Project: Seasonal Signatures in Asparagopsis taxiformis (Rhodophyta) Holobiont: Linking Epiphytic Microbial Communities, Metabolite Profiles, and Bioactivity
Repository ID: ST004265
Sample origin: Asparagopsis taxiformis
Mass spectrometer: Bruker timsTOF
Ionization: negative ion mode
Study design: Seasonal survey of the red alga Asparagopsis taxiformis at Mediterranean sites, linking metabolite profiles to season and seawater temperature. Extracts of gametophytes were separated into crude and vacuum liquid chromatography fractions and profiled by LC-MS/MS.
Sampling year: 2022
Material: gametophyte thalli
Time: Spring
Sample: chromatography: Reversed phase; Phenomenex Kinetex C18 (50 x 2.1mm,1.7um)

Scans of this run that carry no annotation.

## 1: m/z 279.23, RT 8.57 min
**>50%** 279.23
**<10%** 278.70

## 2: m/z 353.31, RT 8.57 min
**>50%** 353.30
**10-50%** 225.20	235.11	306.20

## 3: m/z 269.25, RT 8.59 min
**>50%** 269.25

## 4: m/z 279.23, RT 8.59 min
**>50%** 279.23
**<10%** 116.93

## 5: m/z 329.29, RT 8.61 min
**>50%** 329.29
**<10%** 197.82	269.25	311.23	311.28	313.25	314.26

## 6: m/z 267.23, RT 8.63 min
**>50%** 267.23
**10-50%** 206.16

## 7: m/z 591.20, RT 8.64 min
**>50%** 126.91
**10-50%** 116.93

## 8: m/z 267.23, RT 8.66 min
**>50%** 267.23
**10-50%** 182.01

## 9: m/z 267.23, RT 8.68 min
**>50%** 267.23
**10-50%** 206.16

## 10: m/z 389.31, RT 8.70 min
**>50%** 330.28

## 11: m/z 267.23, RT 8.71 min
**>50%** 267.23

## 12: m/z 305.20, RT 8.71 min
**>50%** 219.09	289.17
**10-50%** 220.09	290.17	305.20

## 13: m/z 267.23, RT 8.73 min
**>50%** 267.23
**<10%** 196.00

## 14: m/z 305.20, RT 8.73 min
**>50%** 219.09	289.17
**10-50%** 220.09	290.17	305.19
**<10%** 223.12

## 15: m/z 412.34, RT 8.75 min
**>50%** 329.29

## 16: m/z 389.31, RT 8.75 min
**>50%** 329.29	330.29

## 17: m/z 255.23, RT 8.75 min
**>50%** 255.23

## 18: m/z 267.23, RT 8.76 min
**>50%** 267.23

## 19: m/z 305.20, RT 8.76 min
**>50%** 219.09	289.16	305.19
**10-50%** 126.91	145.07
**<10%** 220.09	305.15

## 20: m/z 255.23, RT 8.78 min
**>50%** 255.23

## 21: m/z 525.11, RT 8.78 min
**>50%** 126.90
**10-50%** 116.93	184.86	198.84
**<10%** 196.84	471.22

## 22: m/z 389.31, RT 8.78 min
**>50%** 128.11	389.14

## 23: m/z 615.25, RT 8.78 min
**>50%** 126.91
**10-50%** 140.94	531.37
**<10%** 283.23

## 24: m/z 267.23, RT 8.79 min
**>50%** 267.23
**10-50%** 206.16

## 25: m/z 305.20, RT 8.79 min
**>50%** 219.09	289.17
**10-50%** 220.09	290.17	305.20	305.23	305.24	305.25

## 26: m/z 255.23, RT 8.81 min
**>50%** 255.23

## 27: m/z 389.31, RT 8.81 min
**>50%** 330.29

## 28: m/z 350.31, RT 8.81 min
**>50%** 305.20	305.25
**10-50%** 240.20	303.23	306.20

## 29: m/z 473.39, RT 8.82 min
**>50%** 473.39
**10-50%** 124.92

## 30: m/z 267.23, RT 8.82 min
**>50%** 267.23
